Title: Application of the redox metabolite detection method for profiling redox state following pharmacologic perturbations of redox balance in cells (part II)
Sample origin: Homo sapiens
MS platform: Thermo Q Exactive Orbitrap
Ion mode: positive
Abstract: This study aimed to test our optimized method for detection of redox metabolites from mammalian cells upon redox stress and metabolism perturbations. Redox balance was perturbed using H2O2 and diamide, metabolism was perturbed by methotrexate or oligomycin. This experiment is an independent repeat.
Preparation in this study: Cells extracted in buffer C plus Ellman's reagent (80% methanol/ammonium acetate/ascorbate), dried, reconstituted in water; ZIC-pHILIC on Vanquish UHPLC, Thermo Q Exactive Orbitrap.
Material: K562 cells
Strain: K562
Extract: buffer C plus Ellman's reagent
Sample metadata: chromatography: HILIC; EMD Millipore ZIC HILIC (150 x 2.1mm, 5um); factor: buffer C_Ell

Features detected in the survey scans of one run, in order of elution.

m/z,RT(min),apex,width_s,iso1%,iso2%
527.885,18.94,1.9e5,19,-,-
908.745,18.94,1.7e5,19,-,-
526.830,18.94,1.7e5,13,-,-
252.025,18.94,1.7e5,34,-,-
520.338,18.94,1.6e5,11,-,-
234.822,18.94,1.6e5,17,-,-
572.849,18.94,1.5e5,15,-,-
73.196,18.94,1.2e5,21,-,-
298.921,18.94,1.2e5,13,-,-
274.789,18.94,1.2e5,15,-,-
70.754,18.94,1.2e5,13,-,-
374.857,18.94,1.2e5,19,-,-
73.195,18.94,1.2e5,15,-,-
75.200,18.94,1.1e5,17,-,-
75.199,18.94,7.3e4,17,-,-
80.085,18.94,7.2e4,17,-,-
212.935,18.98,9.7e5,23,-,-
539.846,18.98,9.4e5,19,-,-
623.827,18.98,8.8e5,19,-,-
466.855,18.98,8.6e5,23,-,-
612.836,18.98,8.5e5,19,-,-
665.819,18.98,8.4e5,19,23,-
643.837,18.98,8.0e5,17,-,-
844.773,18.98,7.7e5,23,-,-
550.837,18.98,7.6e5,19,-,-
497.855,18.98,7.3e5,21,-,-
601.846,18.98,7.2e5,21,-,-
687.800,18.98,7.1e5,19,-,-
740.783,18.98,6.6e5,21,-,-
583.809,18.98,6.1e5,21,-,-
559.855,18.98,6.1e5,21,-,-
727.819,18.98,6.0e5,19,-,-
645.809,18.98,6.0e5,19,-,-
413.859,18.98,5.8e5,21,-,-
769.810,18.98,5.7e5,19,-,-
802.783,18.98,5.7e5,23,-,-
656.801,18.98,5.4e5,19,-,-
791.792,18.98,5.4e5,21,-,-
358.917,18.98,5.0e5,21,-,-
455.864,18.98,4.8e5,19,-,-
884.792,18.98,4.6e5,17,-,-
610.863,18.98,4.5e5,15,-,-
870.700,18.98,4.3e5,17,-,-
678.768,18.98,3.8e5,13,-,-
910.720,18.98,3.8e5,19,-,-
590.855,18.98,3.7e5,17,-,-
855.764,18.98,3.4e5,23,-,-
572.820,18.98,3.2e5,15,-,-
815.746,18.98,3.1e5,23,-,-
762.764,18.98,3.1e5,28,-,-
793.764,18.98,3.1e5,26,-,-
700.765,18.98,2.8e5,21,-,-
404.885,18.98,2.8e5,21,-,-
426.868,18.98,2.7e5,19,-,-
937.773,18.98,1.9e5,15,-,-
500.328,18.98,1.8e5,11,-,-
919.737,18.98,1.7e5,17,-,-
647.781,18.98,1.7e5,9,-,-
708.310,18.98,1.6e5,15,-,-
317.915,18.98,1.4e5,11,-,-
834.284,18.98,1.2e5,9,-,-
328.010,18.98,8.1e4,9,-,-
212.032,19.02,9.0e5,34,-,-
707.810,19.02,7.3e5,17,-,-
866.758,19.02,4.6e5,21,-,-
709.782,19.02,4.3e5,19,-,-
853.791,19.02,4.2e5,21,-,-
128.914,19.02,4.1e5,13,-,-
968.773,19.02,3.7e5,19,-,-
571.849,19.02,3.6e5,19,-,-
274.935,19.02,3.0e5,26,-,-
824.764,19.02,2.9e5,19,-,-
447.347,19.02,2.6e5,9,-,-
939.746,19.02,2.3e5,17,-,-
128.936,19.02,2.2e5,21,-,-
990.754,19.02,2.1e5,17,-,-
444.873,19.02,1.9e5,11,-,-
778.827,19.02,1.7e5,17,-,-
859.708,19.02,1.7e5,9,-,-
164.930,19.02,1.5e5,28,-,-
761.292,19.02,1.5e5,11,-,-
213.145,19.02,1.1e5,9,-,-
817.719,19.02,1.1e5,9,-,-
235.014,19.02,9.9e4,26,-,-
129.154,19.02,8.9e4,21,-,-
170.950,19.05,2.3e5,26,-,-
739.312,19.05,1.5e5,19,119,-
128.939,19.05,1.4e5,15,-,-
296.050,19.05,1.3e5,24,-,-
80.084,19.05,6.7e4,15,-,-
166.975,19.09,2.8e5,39,-,-
226.904,19.09,1.6e5,17,-,-
436.356,19.09,1.2e5,9,-,-
730.246,19.09,1.0e5,17,-,-
717.831,19.09,9.8e4,9,-,-
162.953,19.09,8.5e4,15,-,-
180.964,19.12,1.8e5,28,-,-
128.964,19.12,1.4e5,9,-,-
261.120,19.12,1.2e5,24,-,-
307.895,19.12,1.0e5,5,-,-
332.868,19.12,9.8e4,15,-,-
292.907,19.12,7.5e4,13,-,-
268.893,19.16,1.4e5,22,-,-
582.271,19.16,1.3e5,28,-,-
484.895,19.16,1.3e5,24,-,-
162.929,19.16,9.8e4,24,-,-
795.737,19.16,9.5e4,9,-,-
140.068,19.16,7.4e4,13,-,-
425.286,19.16,7.1e4,13,-,-
217.104,19.16,6.6e4,22,-,-
378.904,19.16,6.4e4,15,-,-
948.765,19.16,6.4e4,15,-,-
685.280,19.19,3.4e5,24,-,-
729.245,19.19,2.6e5,19,-,-
89.107,19.19,1.8e5,58,-,-
707.262,19.19,1.2e5,17,-,-
142.948,19.19,9.7e4,24,-,-
186.944,19.23,7.3e4,17,-,-
959.754,19.23,6.4e4,9,-,-
206.943,19.23,5.5e4,17,-,-
98.984,19.23,5.1e4,13,-,-
72.081,19.27,3.4e5,52,-,-
365.125,19.27,1.5e5,26,-,-
689.773,19.27,8.6e4,9,-,-
678.771,19.27,7.9e4,9,-,-
113.107,19.27,4.8e4,35,-,-
90.091,19.27,4.8e4,46,-,-
239.148,19.30,4.5e4,24,-,-
866.722,19.34,5.2e4,11,-,-
171.099,19.34,4.9e4,11,-,-
343.144,19.41,5.1e5,35,31,-
568.783,19.41,2.2e5,9,-,-
502.812,19.41,2.0e5,9,-,-
150.112,19.41,6.3e4,33,-,-
228.006,19.41,4.5e4,11,-,-
250.891,19.45,9.2e5,9,-,-
290.883,19.45,8.2e5,9,-,-
356.855,19.45,5.2e5,11,-,-
396.848,19.45,4.3e5,11,-,-
462.819,19.45,3.6e5,9,-,-
334.873,19.45,1.4e5,9,-,-
418.855,19.45,1.2e5,9,-,-
224.912,19.45,7.4e4,9,-,-
146.171,19.45,7.3e4,15,-,-
284.196,19.45,7.0e4,24,-,-
252.889,19.45,6.5e4,9,-,-
340.267,19.45,5.6e4,17,-,-
146.160,19.45,5.5e4,17,-,-
282.221,19.45,4.8e4,26,-,-
306.857,19.48,5.9e5,9,-,-
184.920,19.48,4.8e5,11,-,-
372.829,19.48,3.5e5,9,-,-
84.911,19.48,8.4e4,22,-,-
266.865,19.52,7.6e5,11,-,-
200.894,19.52,5.1e5,13,-,-
322.831,19.52,5.1e5,9,-,-
388.803,19.52,2.8e5,9,-,-
444.770,19.52,1.7e5,9,-,-
202.892,19.52,7.9e4,11,-,-
282.839,19.56,9.2e5,13,-,-
338.805,19.56,4.3e5,13,-,-
382.795,19.56,2.4e5,13,-,-
404.777,19.56,2.3e5,9,-,-
420.751,19.56,2.3e5,15,-,-
284.837,19.56,1.9e5,13,-,-
460.744,19.56,1.4e5,9,-,-
542.690,19.56,1.2e5,9,-,-
544.752,19.56,9.2e4,11,-,-
606.752,19.56,7.1e4,11,-,-
344.839,19.56,6.1e4,9,-,-
155.106,19.56,5.5e4,28,-,-
78.956,19.59,5.1e5,24,-,-
520.708,19.59,1.1e5,11,-,-
476.718,19.59,1.1e5,11,-,-
340.803,19.59,1.0e5,11,-,-
558.663,19.59,9.7e4,13,-,-
482.752,19.59,9.4e4,11,-,-
582.707,19.59,8.4e4,11,-,-
782.618,19.59,6.7e4,11,-,-
422.749,19.59,6.5e4,13,-,-
644.707,19.59,6.0e4,11,-,-
384.793,19.59,5.9e4,9,-,-
444.795,19.59,5.5e4,11,-,-
744.662,19.59,4.4e4,11,-,-
624.723,19.63,7.1e4,31,-,-
245.978,19.63,7.1e4,28,-,-
723.236,19.63,6.9e4,17,-,-
462.767,19.63,6.6e4,22,-,-
560.661,19.63,5.7e4,9,-,-
620.663,19.63,5.6e4,9,-,-
262.855,19.63,5.1e4,20,-,-
354.779,19.67,7.1e5,22,-,-
300.811,19.67,5.2e5,22,-,-
398.769,19.67,3.7e5,22,-,-
436.725,19.67,3.3e5,35,-,-
218.865,19.67,2.5e5,22,-,-
560.725,19.67,2.0e5,33,-,-
460.769,19.67,2.0e5,24,-,-
498.725,19.67,1.9e5,35,-,-
252.048,19.67,1.8e5,35,-,-
